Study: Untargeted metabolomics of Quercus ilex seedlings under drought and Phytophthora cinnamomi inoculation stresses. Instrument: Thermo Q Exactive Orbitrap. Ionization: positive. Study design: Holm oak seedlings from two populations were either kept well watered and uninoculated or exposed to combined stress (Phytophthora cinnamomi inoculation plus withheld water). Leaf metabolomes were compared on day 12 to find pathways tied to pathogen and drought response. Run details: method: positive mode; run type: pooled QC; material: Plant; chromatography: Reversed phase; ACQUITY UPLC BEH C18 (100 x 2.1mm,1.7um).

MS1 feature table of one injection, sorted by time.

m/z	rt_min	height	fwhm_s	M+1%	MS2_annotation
130.0497	0.47	1.3e8	3	5
120.0653	0.47	7.1e7	2	4
365.1048	0.47	6.4e7	2	-
381.0788	0.47	6.1e7	3	-
329.1437	0.47	5.9e7	2	-
383.1154	0.47	5.7e7	2	-
263.0523	0.47	5.3e7	3	-
182.1020	0.47	5.0e7	3	7
104.0704	0.47	4.2e7	3	-
233.0628	0.47	4.1e7	2	7
327.1281	0.47	3.8e7	2	-
198.0970	0.47	3.3e7	6	6
90.0548	0.47	3.1e7	3	-
261.0366	0.47	3.0e7	3	-
221.0244	0.47	2.9e7	2	-
134.0445	0.47	2.5e7	3	-
249.0367	0.47	2.4e7	2	-
295.1132	0.47	2.2e7	3	11
266.1230	0.47	1.7e7	2	-
102.0548	0.47	1.6e7	3	-
156.0765	0.47	1.3e7	4	-
270.1179	0.47	1.2e7	2	-
132.0653	0.47	1.2e7	3	-
181.0703	0.47	1.2e7	4	-
279.0472	0.47	1.1e7	2	-
84.0442	0.47	9.4e6	2	-
129.0544	0.48	5.4e8	4	7	C6H9O3+
138.0547	0.48	2.2e8	2	7	C7H8NO2+
165.0755	0.48	1.6e8	3	6	C6H13O5+
127.0388	0.48	1.4e8	4	6
145.0493	0.48	9.2e7	4	7
83.0489	0.48	6.4e7	4	6	C5H7O+
97.0282	0.48	5.5e7	4	6
171.0760	0.48	5.1e7	2	-
325.1124	0.48	4.9e7	3	-
231.0261	0.48	2.6e7	4	-
109.0282	0.48	2.5e7	3	-
220.0812	0.48	2.5e7	3	-
204.0864	0.48	2.3e7	4	8
163.0598	0.48	2.3e7	4	7
282.1179	0.48	2.3e7	3	-
99.0438	0.48	2.3e7	4	-
310.1128	0.48	2.1e7	2	-
180.0863	0.48	2.0e7	3	-
309.1288	0.48	1.9e7	2	-
134.0809	0.48	1.7e7	3	-
176.0914	0.48	1.6e7	2	-
146.0809	0.48	1.6e7	4	-
395.1154	0.48	1.4e7	2	-
222.0968	0.48	1.3e7	4	9
124.0390	0.48	1.3e7	3	-
192.0863	0.48	1.3e7	4	-
255.0970	0.48	1.2e7	2	-
87.0439	0.48	1.1e7	5	-
360.1494	0.48	1.1e7	3	-
164.0915	0.48	1.0e7	3	-
116.0704	0.49	1.4e9	2	5
111.0439	0.49	1.5e8	6	3	C6H7O2+
147.0650	0.49	1.0e8	6	6	C6H11O4+
140.0816	0.49	6.9e7	2	-
160.0965	0.49	3.4e7	3	7
130.0973	0.49	2.9e7	2	-
212.1026	0.49	2.2e7	2	-
70.0649	0.49	1.8e7	3	-
144.1017	0.49	1.3e7	2	-
278.1231	0.49	1.3e7	3	-
256.0811	0.49	1.1e7	3	-
117.0544	0.49	1.1e7	6	-
115.0388	0.49	1.0e7	6	-
112.0472	0.49	9.9e6	5	-
193.0705	0.50	5.9e8	4	8
136.0616	0.50	2.1e8	3	-	C5H6N5+
170.0809	0.50	1.7e8	4	9	pyridoxine, C8H11NO3 [M+H]+
157.0493	0.50	1.3e8	5	7
139.0388	0.50	1.1e8	4	8	C7H7O3+
101.0595	0.50	4.1e7	4	6	C5H9O2+
175.0598	0.50	4.0e7	5	8	Quinic acid, C7H12O6 [M+H-H2O]+
130.0860	0.50	3.6e7	3	7
95.0489	0.50	3.1e7	4	6	C6H7O+
291.0472	0.50	3.0e7	6	8
137.0806	0.50	1.8e7	3	-
121.0282	0.50	1.5e7	4	-
131.0700	0.50	1.3e7	3	-
146.0445	0.50	1.1e7	3	-
206.1020	0.50	1.1e7	5	8
98.9840	0.51	6.6e7	6	-	H4O4P+
127.0152	0.51	3.6e7	4	-
319.0784	0.51	2.6e7	4	11
280.1387	0.51	1.4e7	4	14
291.0842	0.51	1.1e7	3	-
118.0860	0.53	9.9e7	4	5
174.0758	0.53	3.9e7	5	8	Oxaceprol, C7H11NO4 [M+H]+
215.0523	0.54	7.4e7	6	8
210.0970	0.54	5.6e7	6	8	C7H16NO6+
121.0646	0.54	4.5e7	3	9	C8H9O+
138.0911	0.54	1.7e7	3	8
407.1154	0.54	9.9e6	5	16
98.9841	0.59	3.2e7	4	-
124.0392	0.60	9.4e6	8	7	C6H6NO2+
170.0810	0.71	5.9e7	6	8	pyridoxine, C8H11NO3 [M+H]+
